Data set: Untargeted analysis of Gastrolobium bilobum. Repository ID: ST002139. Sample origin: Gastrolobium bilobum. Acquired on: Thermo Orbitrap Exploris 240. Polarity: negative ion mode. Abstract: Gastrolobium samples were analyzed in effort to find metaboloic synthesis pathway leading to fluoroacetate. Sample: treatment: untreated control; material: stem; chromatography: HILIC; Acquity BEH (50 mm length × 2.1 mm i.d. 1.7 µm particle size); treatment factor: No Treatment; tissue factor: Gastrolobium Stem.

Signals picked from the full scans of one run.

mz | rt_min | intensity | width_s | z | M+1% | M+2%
294.1349 | 0.17 | 1.4e5 | 1 | - | - | -
63.9926 | 0.17 | 1.4e5 | 1 | - | - | -
355.1585 | 0.17 | 1.3e5 | 1 | - | - | -
503.0665 | 0.17 | 1.3e5 | 1 | - | - | -
60.7801 | 0.17 | 1.2e5 | 1 | - | - | -
501.0683 | 0.17 | 1.1e5 | 1 | - | - | -
540.9826 | 0.17 | 9.9e4 | 1 | - | - | -
305.2157 | 0.17 | 9.0e4 | 1 | - | - | -
275.9499 | 0.17 | 8.7e4 | 1 | - | - | -
303.1602 | 0.17 | 8.5e4 | 1 | - | - | -
445.3288 | 0.17 | 8.4e4 | 1 | - | - | -
297.2437 | 0.17 | 8.3e4 | 1 | - | - | -
395.2757 | 0.17 | 7.6e4 | 1 | - | - | -
341.1790 | 0.17 | 7.4e4 | 1 | - | - | -
194.0823 | 0.17 | 6.9e4 | 1 | - | - | -
317.2121 | 0.17 | 6.6e4 | 1 | - | - | -
225.1497 | 0.17 | 5.5e4 | 2 | - | - | -
401.1580 | 0.17 | 5.3e4 | 1 | - | - | -
336.1203 | 0.17 | 5.1e4 | 1 | - | - | -
397.3073 | 0.17 | 6.0e5 | 1 | 1 | 31 | -
395.2914 | 0.17 | 5.1e5 | 1 | 1 | 23 | -
398.3277 | 0.17 | 3.2e5 | 1 | - | - | -
393.2775 | 0.17 | 2.5e5 | 1 | - | - | -
377.1968 | 0.17 | 2.2e5 | 1 | - | - | -
355.1765 | 0.17 | 1.9e5 | 1 | - | - | -
410.2912 | 0.17 | 1.8e5 | 1 | - | - | -
685.2599 | 0.17 | 1.4e5 | 1 | 1 | 50 | -
683.2617 | 0.17 | 1.2e5 | 1 | - | - | -
309.2072 | 0.17 | 1.2e5 | 1 | - | - | -
171.0663 | 0.17 | 1.2e5 | 1 | - | - | -
239.9030 | 0.17 | 1.2e5 | 3 | - | - | -
57.9757 | 0.17 | 1.1e5 | 2 | - | - | -
142.9290 | 0.17 | 1.1e5 | 3 | - | - | -
395.2069 | 0.17 | 1.0e5 | 1 | - | - | -
419.2027 | 0.17 | 8.8e4 | 1 | - | - | -
337.2135 | 0.17 | 8.7e4 | 1 | - | - | -
400.2626 | 0.17 | 8.7e4 | 1 | - | - | -
327.1637 | 0.17 | 8.5e4 | 1 | - | - | -
117.9287 | 0.17 | 7.4e4 | 1 | - | - | -
273.0981 | 0.17 | 7.3e4 | 1 | - | - | -
283.1189 | 0.17 | 7.2e4 | 1 | - | - | -
428.2847 | 0.17 | 6.7e4 | 1 | - | - | -
396.3120 | 0.17 | 6.7e4 | 1 | - | - | -
62.9854 | 0.17 | 6.3e4 | 2 | - | - | -
339.2541 | 0.17 | 5.0e4 | 1 | - | - | -
285.0650 | 0.17 | 4.8e4 | 1 | - | - | -
114.9899 | 0.17 | 4.5e4 | 3 | - | - | -
433.2842 | 0.18 | 4.3e5 | 1 | 1 | 26 | 39
308.1503 | 0.18 | 3.0e5 | 1 | - | - | -
430.3175 | 0.18 | 2.9e5 | 2 | - | - | -
235.0725 | 0.18 | 2.8e5 | 1 | - | - | -
564.0061 | 0.18 | 2.3e5 | 1 | 1 | 32 | 57
285.9086 | 0.18 | 2.1e5 | 3 | - | - | -
413.3015 | 0.18 | 1.9e5 | 1 | 1 | 31 | -
271.0825 | 0.18 | 1.7e5 | 1 | - | - | -
562.0081 | 0.18 | 1.3e5 | 1 | - | - | -
167.1078 | 0.18 | 1.1e5 | 1 | - | - | -
386.2826 | 0.18 | 9.7e4 | 1 | - | - | -
446.2220 | 0.18 | 9.6e4 | 1 | - | - | -
165.0191 | 0.18 | 9.6e4 | 2 | - | - | -
441.2973 | 0.18 | 8.4e4 | 1 | - | - | -
325.2387 | 0.18 | 7.4e4 | 1 | - | - | -
280.1555 | 0.18 | 7.4e4 | 1 | - | - | -
347.1612 | 0.18 | 7.4e4 | 1 | - | - | -
166.0509 | 0.18 | 6.9e4 | 1 | - | - | -
425.2534 | 0.18 | 5.2e4 | 1 | - | - | -
299.2592 | 0.18 | 4.7e5 | 1 | - | - | -
311.2228 | 0.18 | 4.3e5 | 1 | 1 | 23 | -
195.1026 | 0.18 | 3.6e5 | 1 | - | - | -
325.1659 | 0.18 | 2.3e5 | 1 | - | - | -
458.2872 | 0.18 | 1.8e5 | 1 | - | - | -
353.1612 | 0.18 | 1.6e5 | 1 | - | - | -
179.0462 | 0.18 | 1.6e5 | 1 | - | - | -
353.0853 | 0.18 | 1.4e5 | 1 | - | - | -
152.0353 | 0.18 | 1.2e5 | 1 | - | - | -
151.1129 | 0.18 | 1.2e5 | 1 | - | - | -
179.9982 | 0.18 | 9.4e4 | 1 | - | - | -
232.0979 | 0.18 | 9.4e4 | 1 | - | - | -
278.0671 | 0.18 | 8.1e4 | 1 | - | - | -
263.9465 | 0.18 | 7.4e4 | 1 | - | - | -
323.2227 | 0.18 | 6.5e4 | 1 | - | - | -
323.1502 | 0.18 | 5.9e4 | 2 | - | - | -
296.1502 | 0.18 | 5.5e4 | 1 | - | - | -
186.9342 | 0.18 | 4.9e4 | 4 | - | - | -
143.9019 | 0.18 | 4.6e4 | 1 | - | - | -
428.3016 | 0.18 | 3.5e5 | 1 | - | - | -
427.2815 | 0.18 | 2.3e5 | 1 | - | - | -
418.2731 | 0.18 | 2.2e5 | 1 | 1 | 43 | -
384.2149 | 0.18 | 2.1e5 | 1 | - | - | -
297.2071 | 0.18 | 1.8e5 | 1 | - | - | -
432.2720 | 0.18 | 1.7e5 | 1 | - | - | -
302.0882 | 0.18 | 1.7e5 | 1 | - | - | -
403.2818 | 0.18 | 1.6e5 | 1 | - | - | -
200.9863 | 0.18 | 1.3e5 | 1 | - | - | -
420.2887 | 0.18 | 1.3e5 | 2 | - | - | -
404.2760 | 0.18 | 1.3e5 | 1 | - | - | -
169.8340 | 0.18 | 1.1e5 | 2 | - | - | -
376.2625 | 0.18 | 8.1e4 | 1 | - | - | -
387.2870 | 0.18 | 7.8e4 | 1 | - | - | -
205.8398 | 0.18 | 7.2e4 | 2 | - | - | -
230.0282 | 0.18 | 6.8e4 | 1 | - | - | -
411.2867 | 0.18 | 6.1e4 | 1 | - | - | -
185.9474 | 0.18 | 5.4e4 | 2 | - | - | -
118.9242 | 0.18 | 5.0e4 | 4 | - | - | -
457.2928 | 0.18 | 4.7e4 | 1 | - | - | -
155.0714 | 0.18 | 4.6e4 | 2 | - | - | -
165.0305 | 0.18 | 5.2e5 | 1 | 1 | 8 | -
412.3069 | 0.18 | 5.0e5 | 1 | - | - | -
445.2920 | 0.18 | 4.3e5 | 1 | 1 | 26 | -
501.2690 | 0.18 | 3.7e5 | 1 | 1 | 29 | -
473.2826 | 0.18 | 3.7e5 | 1 | - | - | -
283.1915 | 0.18 | 3.0e5 | 1 | 1 | 17 | -
474.2836 | 0.18 | 2.3e5 | 1 | 1 | 27 | -
305.0126 | 0.18 | 1.8e5 | 1 | - | - | -
385.2346 | 0.18 | 1.7e5 | 1 | - | - | -
404.2412 | 0.18 | 1.5e5 | 1 | - | - | -
281.1395 | 0.18 | 1.5e5 | 1 | - | - | -
341.1607 | 0.18 | 1.4e5 | 1 | 1 | 29 | -
220.0979 | 0.18 | 1.3e5 | 1 | - | - | -
325.2022 | 0.18 | 1.2e5 | 1 | - | - | -
385.2960 | 0.18 | 1.1e5 | 1 | - | - | -
417.2610 | 0.18 | 1.0e5 | 1 | - | - | -
280.1191 | 0.18 | 9.1e4 | 1 | - | - | -
227.0562 | 0.18 | 7.7e4 | 1 | - | - | -
327.1813 | 0.18 | 7.3e4 | 1 | - | - | -
251.1289 | 0.18 | 5.3e4 | 1 | - | - | -
426.2865 | 0.18 | 4.5e4 | 1 | - | - | -
295.1552 | 0.18 | 5.2e5 | 1 | 1 | 16 | -
271.2279 | 0.18 | 3.4e5 | 1 | 1 | 17 | -
403.2084 | 0.18 | 2.2e5 | 1 | - | - | -
311.1502 | 0.18 | 2.0e5 | 1 | - | - | -
518.2588 | 0.18 | 1.7e5 | 1 | - | - | -
269.1758 | 0.18 | 1.4e5 | 1 | - | - | -
193.0254 | 0.18 | 1.4e5 | 1 | - | - | -
394.2195 | 0.18 | 1.4e5 | 1 | - | - | -
217.0354 | 0.18 | 9.5e4 | 1 | - | - | -
455.2639 | 0.18 | 9.4e4 | 1 | - | - | -
188.9418 | 0.18 | 9.3e4 | 3 | - | - | -
371.1530 | 0.18 | 8.6e4 | 1 | - | - | -
197.0204 | 0.18 | 7.8e4 | 1 | - | - | -
169.0506 | 0.18 | 7.3e4 | 1 | - | - | -
487.2487 | 0.18 | 6.8e4 | 1 | - | - | -
249.1499 | 0.18 | 6.2e4 | 1 | - | - | -
283.1552 | 0.18 | 6.1e4 | 2 | - | - | -
371.1711 | 0.18 | 4.7e4 | 1 | - | - | -
307.1554 | 0.18 | 4.7e4 | 2 | - | - | -
430.2269 | 0.19 | 5.5e5 | 1 | 1 | 24 | -
240.1606 | 0.19 | 3.3e5 | 1 | - | - | -
179.0098 | 0.19 | 3.0e5 | 1 | - | - | -
255.1601 | 0.19 | 1.6e5 | 1 | - | - | -
154.9986 | 0.19 | 1.3e5 | 1 | - | - | -
401.2297 | 0.19 | 9.8e4 | 1 | - | - | -
434.2146 | 0.19 | 9.3e4 | 1 | - | - | -
401.2661 | 0.19 | 8.4e4 | 1 | - | - | -
305.0304 | 0.19 | 7.8e4 | 1 | - | - | -
405.2052 | 0.19 | 7.5e4 | 1 | - | - | -
391.2007 | 0.19 | 7.4e4 | 1 | - | - | -
281.1759 | 0.19 | 7.2e4 | 2 | - | - | -
297.1709 | 0.19 | 7.1e4 | 2 | - | - | -
413.0470 | 0.19 | 6.4e4 | 1 | - | - | -
425.3272 | 0.19 | 5.6e4 | 1 | - | - | -
358.1508 | 0.19 | 4.9e4 | 1 | - | - | -
182.0460 | 0.19 | 4.8e4 | 1 | - | - | -
225.0769 | 0.19 | 4.8e4 | 2 | - | - | -
267.9529 | 0.19 | 4.7e4 | 5 | - | - | -
421.1560 | 0.19 | 5.7e5 | 1 | 1 | 17 | 32
418.2198 | 0.19 | 3.4e5 | 1 | 1 | 21 | -
433.3284 | 0.19 | 3.4e5 | 1 | - | - | -
121.0295 | 0.19 | 2.7e5 | 1 | - | - | -
416.3382 | 0.19 | 2.3e5 | 1 | 1 | 22 | -
310.1541 | 0.19 | 2.2e5 | 1 | - | - | -
449.2794 | 0.19 | 2.0e5 | 1 | 1 | 19 | 30
299.1502 | 0.19 | 1.7e5 | 1 | - | - | -
241.1446 | 0.19 | 1.7e5 | 2 | - | - | -
449.3238 | 0.19 | 1.6e5 | 1 | - | - | -
446.3127 | 0.19 | 1.4e5 | 2 | - | - | -
499.1716 | 0.19 | 1.2e5 | 1 | - | - | -
397.0729 | 0.19 | 1.2e5 | 1 | - | - | -
432.3332 | 0.19 | 1.2e5 | 1 | - | - | -
406.3094 | 0.19 | 1.0e5 | 1 | - | - | -
307.0800 | 0.19 | 8.7e4 | 1 | - | - | -
203.1038 | 0.19 | 7.8e4 | 1 | - | - | -
312.1518 | 0.19 | 7.6e4 | 1 | - | - | -
257.2123 | 0.19 | 5.9e4 | 1 | - | - | -
416.2047 | 0.19 | 5.8e4 | 1 | - | - | -
349.8670 | 0.19 | 5.1e4 | 5 | - | - | -
192.8406 | 0.19 | 5.0e4 | 2 | - | - | -
422.3044 | 0.19 | 4.9e4 | 2 | - | - | -
489.9272 | 0.19 | 4.8e4 | 1 | - | - | -
376.2337 | 0.19 | 4.5e4 | 1 | - | - | -
165.0557 | 0.19 | 5.1e5 | 1 | - | - | -
320.1828 | 0.19 | 4.3e5 | 1 | 1 | 15 | -
274.1773 | 0.19 | 3.6e5 | 1 | - | - | -
378.0467 | 0.19 | 3.1e5 | 1 | - | - | -
209.1547 | 0.19 | 1.6e5 | 1 | - | - | -
200.1042 | 0.19 | 1.5e5 | 1 | - | - | -
345.0614 | 0.19 | 1.5e5 | 1 | - | - | -
287.0445 | 0.19 | 1.1e5 | 1 | - | - | -
241.0390 | 0.19 | 1.0e5 | 1 | - | - | -
427.2450 | 0.19 | 9.1e4 | 1 | - | - | -
316.1400 | 0.19 | 7.1e4 | 1 | - | - | -
464.1565 | 0.19 | 6.6e4 | 1 | - | - | -
400.1977 | 0.19 | 6.4e4 | 1 | - | - | -
247.1190 | 0.19 | 5.9e4 | 1 | - | - | -
297.1345 | 0.19 | 5.8e4 | 1 | - | - | -
210.0772 | 0.19 | 5.8e4 | 1 | - | - | -
343.0646 | 0.19 | 4.8e4 | 1 | - | - | -
219.0986 | 0.19 | 5.1e5 | 1 | - | - | -
447.3075 | 0.19 | 3.7e5 | 2 | 1 | 30 | -
99.0199 | 0.19 | 2.5e5 | 1 | - | - | -
463.3028 | 0.19 | 2.3e5 | 1 | 1 | 22 | -
356.1715 | 0.19 | 1.4e5 | 1 | - | - | -
254.1398 | 0.19 | 1.3e5 | 1 | - | - | -
259.1188 | 0.19 | 1.0e5 | 1 | - | - | -
421.2261 | 0.19 | 1.0e5 | 1 | - | - | -
162.0197 | 0.19 | 9.4e4 | 1 | - | - | -
407.1694 | 0.19 | 9.0e4 | 1 | - | - | -
492.2927 | 0.19 | 8.2e4 | 1 | - | - | -
199.0612 | 0.19 | 7.6e4 | 2 | - | - | -
287.0862 | 0.19 | 7.6e4 | 1 | - | - | -
231.9260 | 0.19 | 6.9e4 | 1 | - | - | -
310.2389 | 0.19 | 6.9e4 | 1 | - | - | -
245.0667 | 0.19 | 6.3e4 | 2 | - | - | -
491.9247 | 0.19 | 5.4e4 | 1 | - | - | -
341.2333 | 0.19 | 4.9e4 | 4 | - | - | -
483.1623 | 0.20 | 1.1e5 | 1 | - | - | -
407.2530 | 0.20 | 1.1e5 | 1 | - | - | -
229.1810 | 0.20 | 1.0e5 | 1 | - | - | -
231.0511 | 0.20 | 8.9e4 | 1 | - | - | -
327.1605 | 0.20 | 8.1e4 | 1 | - | - | -
327.2544 | 0.20 | 5.8e4 | 2 | - | - | -
209.1182 | 0.20 | 4.5e4 | 1 | - | - | -
313.2022 | 0.20 | 4.9e5 | 2 | 1 | 19 | -
453.2586 | 0.20 | 3.0e5 | 1 | 1 | 24 | -
466.1723 | 0.20 | 1.6e5 | 1 | 1 | 21 | -
439.1909 | 0.20 | 1.0e5 | 1 | - | - | -
296.2232 | 0.20 | 6.3e4 | 1 | - | - | -
427.3432 | 0.20 | 6.0e4 | 1 | - | - | -
270.1710 | 0.20 | 5.7e4 | 1 | - | - | -
262.1450 | 0.20 | 5.3e4 | 1 | - | - | -
313.2386 | 0.20 | 4.6e5 | 2 | 1 | 18 | -
331.1875 | 0.20 | 4.0e5 | 1 | 1 | 14 | -
342.0943 | 0.20 | 3.6e5 | 1 | - | - | -
307.1952 | 0.20 | 2.5e5 | 1 | - | - | -
321.2108 | 0.20 | 1.8e5 | 1 | - | - | -
303.1561 | 0.20 | 1.4e5 | 1 | - | - | -
188.0354 | 0.20 | 1.4e5 | 1 | - | - | -
382.1847 | 0.20 | 1.2e5 | 1 | - | - | -
458.2398 | 0.20 | 1.1e5 | 1 | - | - | -
475.0713 | 0.20 | 1.1e5 | 1 | - | - | -
284.1141 | 0.20 | 9.6e4 | 1 | - | - | -
473.0740 | 0.20 | 9.2e4 | 1 | - | - | -
215.1653 | 0.20 | 9.0e4 | 2 | - | - | -
301.1041 | 0.20 | 8.4e4 | 1 | - | - | -
320.1462 | 0.20 | 7.5e4 | 1 | - | - | -
186.9199 | 0.20 | 6.9e4 | 2 | - | - | -
333.1671 | 0.20 | 5.7e4 | 1 | - | - | -
315.2542 | 0.20 | 4.7e5 | 1 | 1 | 27 | -
183.0047 | 0.20 | 3.6e5 | 1 | - | - | -
500.0922 | 0.20 | 2.8e5 | 1 | 1 | 22 | 90
227.1289 | 0.20 | 2.2e5 | 2 | - | - | -
135.9710 | 0.20 | 2.2e5 | 1 | - | - | -
247.0726 | 0.20 | 1.6e5 | 1 | - | - | -
351.2206 | 0.20 | 1.3e5 | 1 | - | - | -
68.0016 | 0.20 | 9.5e4 | 1 | - | - | -
304.1687 | 0.20 | 9.3e4 | 1 | - | - | -
256.1554 | 0.20 | 6.7e4 | 1 | - | - | -
302.1973 | 0.20 | 5.4e4 | 1 | - | - | -
439.1539 | 0.20 | 5.0e4 | 1 | - | - | -
279.0946 | 0.21 | 3.0e5 | 1 | - | - | -
216.0990 | 0.21 | 2.9e5 | 1 | - | - | -
337.2053 | 0.21 | 2.0e5 | 1 | - | - | -
495.2567 | 0.21 | 1.8e5 | 1 | 1 | 30 | 35
249.1496 | 0.21 | 1.8e5 | 1 | - | - | -
51.0315 | 0.21 | 1.3e5 | 1 | - | - | -
282.2075 | 0.21 | 8.4e4 | 1 | - | - | -
195.0663 | 0.21 | 7.2e4 | 1 | - | - | -
275.9498 | 0.21 | 6.7e4 | 1 | - | - | -
377.0698 | 0.21 | 6.6e4 | 1 | - | - | -
527.2675 | 0.21 | 6.4e4 | 1 | - | - | -
80.0016 | 0.21 | 5.8e4 | 1 | - | - | -
319.1878 | 0.21 | 5.7e4 | 3 | - | - | -
458.2719 | 0.21 | 5.5e4 | 1 | - | - | -
227.0533 | 0.21 | 5.0e4 | 2 | - | - | -
259.1550 | 0.21 | 4.6e4 | 2 | - | - | -
239.0561 | 0.21 | 1.2e5 | 1 | - | - | -
393.1965 | 0.21 | 9.2e4 | 1 | - | - | -
207.0775 | 0.21 | 9.0e4 | 1 | - | - | -
423.0748 | 0.21 | 7.3e4 | 1 | - | - | -
291.1602 | 0.21 | 6.6e4 | 1 | - | - | -
235.9968 | 0.21 | 6.5e4 | 1 | - | - | -
200.0200 | 0.21 | 5.4e4 | 1 | - | - | -
573.2730 | 0.21 | 4.7e4 | 1 | - | - | -
263.0157 | 0.21 | 4.6e5 | 1 | 1 | 8 | -
279.1636 | 0.21 | 3.1e5 | 1 | 1 | 18 | -
57.9757 | 0.21 | 3.0e5 | 1 | - | - | -
254.1762 | 0.21 | 2.0e5 | 2 | - | - | -
314.0130 | 0.21 | 1.6e5 | 1 | - | - | -
332.0221 | 0.21 | 1.2e5 | 1 | - | - | -
323.1895 | 0.21 | 1.1e5 | 1 | - | - | -
345.1320 | 0.21 | 8.5e4 | 1 | - | - | -
312.1238 | 0.21 | 6.8e4 | 1 | - | - | -
145.0619 | 0.21 | 5.3e4 | 1 | - | - | -
309.1742 | 0.21 | 3.7e5 | 1 | 1 | 13 | -
299.1865 | 0.21 | 3.1e5 | 1 | 1 | 21 | -
225.0170 | 0.21 | 2.5e5 | 1 | - | - | -
155.8741 | 0.21 | 1.5e5 | 1 | - | - | -
225.1133 | 0.21 | 1.4e5 | 2 | - | - | -
213.1133 | 0.21 | 1.2e5 | 2 | - | - | -
449.3234 | 0.21 | 1.2e5 | 1 | - | - | -
263.1651 | 0.21 | 1.1e5 | 1 | - | - | -
395.2456 | 0.21 | 1.1e5 | 2 | - | - | -
157.8718 | 0.21 | 7.6e4 | 1 | - | - | -
158.9250 | 0.21 | 7.3e4 | 1 | - | - | -
385.1322 | 0.21 | 5.4e4 | 1 | - | - | -
420.2356 | 0.22 | 1.3e5 | 1 | - | - | -
381.2315 | 0.22 | 1.2e5 | 1 | - | - | -
207.9186 | 0.22 | 9.6e4 | 4 | - | - | -
371.1166 | 0.22 | 7.4e4 | 1 | - | - | -
259.1915 | 0.22 | 6.2e4 | 1 | - | - | -
465.3043 | 0.22 | 6.1e4 | 1 | - | - | -
155.8656 | 0.22 | 5.0e4 | 3 | - | - | -
219.9500 | 0.22 | 4.6e4 | 1 | - | - | -
472.2487 | 0.22 | 3.3e5 | 1 | 1 | 24 | -
455.2589 | 0.22 | 1.1e5 | 1 | - | - | -
409.2530 | 0.22 | 8.5e4 | 1 | - | - | -
357.2281 | 0.22 | 5.9e4 | 1 | - | - | -
329.2335 | 0.22 | 4.7e5 | 1 | 1 | 19 | -
211.0612 | 0.22 | 2.5e5 | 1 | - | - | -
329.0305 | 0.22 | 1.5e5 | 1 | - | - | -
308.1212 | 0.22 | 1.3e5 | 1 | - | - | -
293.1753 | 0.22 | 1.2e5 | 1 | - | - | -
270.2075 | 0.22 | 1.1e5 | 1 | - | - | -
330.1557 | 0.22 | 8.2e4 | 1 | - | - | -
392.2292 | 0.22 | 7.4e4 | 1 | - | - | -
182.0095 | 0.22 | 6.7e4 | 1 | - | - | -
334.1872 | 0.22 | 4.9e4 | 1 | - | - | -
199.0976 | 0.22 | 1.5e5 | 1 | - | - | -
201.1497 | 0.22 | 1.4e5 | 1 | - | - | -
363.2138 | 0.22 | 1.1e5 | 1 | - | - | -
238.0721 | 0.22 | 8.7e4 | 1 | - | - | -
159.0663 | 0.22 | 7.3e4 | 1 | - | - | -
254.1399 | 0.22 | 5.8e4 | 1 | - | - | -
189.8581 | 0.23 | 4.2e5 | 2 | - | - | -
343.2130 | 0.23 | 2.4e5 | 1 | 1 | 21 | -
115.0149 | 0.23 | 2.0e5 | 1 | - | - | -
351.2136 | 0.23 | 1.6e5 | 1 | - | - | -
353.2004 | 0.23 | 1.6e5 | 1 | - | - | -
349.2097 | 0.23 | 1.5e5 | 1 | - | - | -
141.0921 | 0.23 | 1.2e5 | 1 | - | - | -
216.8770 | 0.23 | 1.2e5 | 2 | - | - | -
213.8797 | 0.23 | 9.1e4 | 1 | - | - | -
279.1575 | 0.23 | 9.0e4 | 1 | - | - | -
357.1007 | 0.23 | 7.3e4 | 1 | - | - | -
171.8315 | 0.23 | 7.1e4 | 2 | - | - | -
455.1901 | 0.23 | 6.2e4 | 1 | - | - | -
175.9812 | 0.23 | 6.1e4 | 1 | - | - | -
317.1720 | 0.23 | 6.0e4 | 1 | - | - | -
146.9660 | 0.23 | 5.0e5 | 2 | - | - | -
160.8420 | 0.23 | 2.6e5 | 2 | - | - | -
327.2178 | 0.23 | 2.5e5 | 1 | 1 | 18 | -
366.1995 | 0.23 | 1.8e5 | 1 | - | - | -
171.1027 | 0.23 | 1.8e5 | 1 | - | - | -
274.0933 | 0.23 | 1.7e5 | 1 | - | - | -
404.1932 | 0.23 | 1.6e5 | 1 | 1 | 37 | -
306.1558 | 0.23 | 1.4e5 | 1 | - | - | -
165.0190 | 0.23 | 1.2e5 | 1 | - | - | -
474.2343 | 0.23 | 9.1e4 | 1 | - | - | -
390.2135 | 0.23 | 7.9e4 | 1 | - | - | -
316.1403 | 0.23 | 5.6e4 | 1 | - | - | -
413.2908 | 0.23 | 5.1e4 | 1 | - | - | -
363.1788 | 0.23 | 4.5e4 | 1 | - | - | -
256.1555 | 0.23 | 3.3e5 | 1 | 1 | 13 | -
297.1343 | 0.23 | 1.9e5 | 1 | - | - | -
287.2228 | 0.23 | 1.8e5 | 1 | 1 | 27 | -
329.1971 | 0.23 | 1.7e5 | 1 | - | - | -
306.1197 | 0.23 | 1.3e5 | 1 | - | - | -
291.1240 | 0.23 | 1.0e5 | 1 | - | - | -
124.9840 | 0.23 | 8.2e4 | 2 | - | - | -
411.2425 | 0.23 | 5.3e4 | 1 | - | - | -
278.0150 | 0.23 | 5.2e4 | 1 | - | - | -
376.1977 | 0.23 | 4.9e4 | 1 | - | - | -
319.1514 | 0.23 | 4.8e4 | 0 | - | - | -
221.0819 | 0.23 | 5.8e5 | 1 | 1 | 14 | -
399.2753 | 0.23 | 6.6e4 | 1 | - | - | -
153.8685 | 0.23 | 6.3e4 | 3 | - | - | -
137.0244 | 0.23 | 5.7e4 | 1 | - | - | -
129.0193 | 0.24 | 4.1e5 | 1 | - | - | -
278.1532 | 0.24 | 2.3e5 | 1 | - | - | -
315.1813 | 0.24 | 2.0e5 | 1 | - | - | -
329.0696 | 0.24 | 1.7e5 | 1 | - | - | -
251.1266 | 0.24 | 1.6e5 | 1 | - | - | -
397.2259 | 0.24 | 9.1e4 | 1 | - | - | -
427.1610 | 0.24 | 8.3e4 | 1 | - | - | -
306.1348 | 0.24 | 8.1e4 | 1 | - | - | -
280.1499 | 0.24 | 8.1e4 | 1 | - | - | -
403.1611 | 0.24 | 7.4e4 | 1 | - | - | -
613.3063 | 0.24 | 5.8e4 | 1 | - | - | -
213.0154 | 0.24 | 5.3e4 | 1 | - | - | -
536.9858 | 0.24 | 5.3e4 | 1 | - | - | -
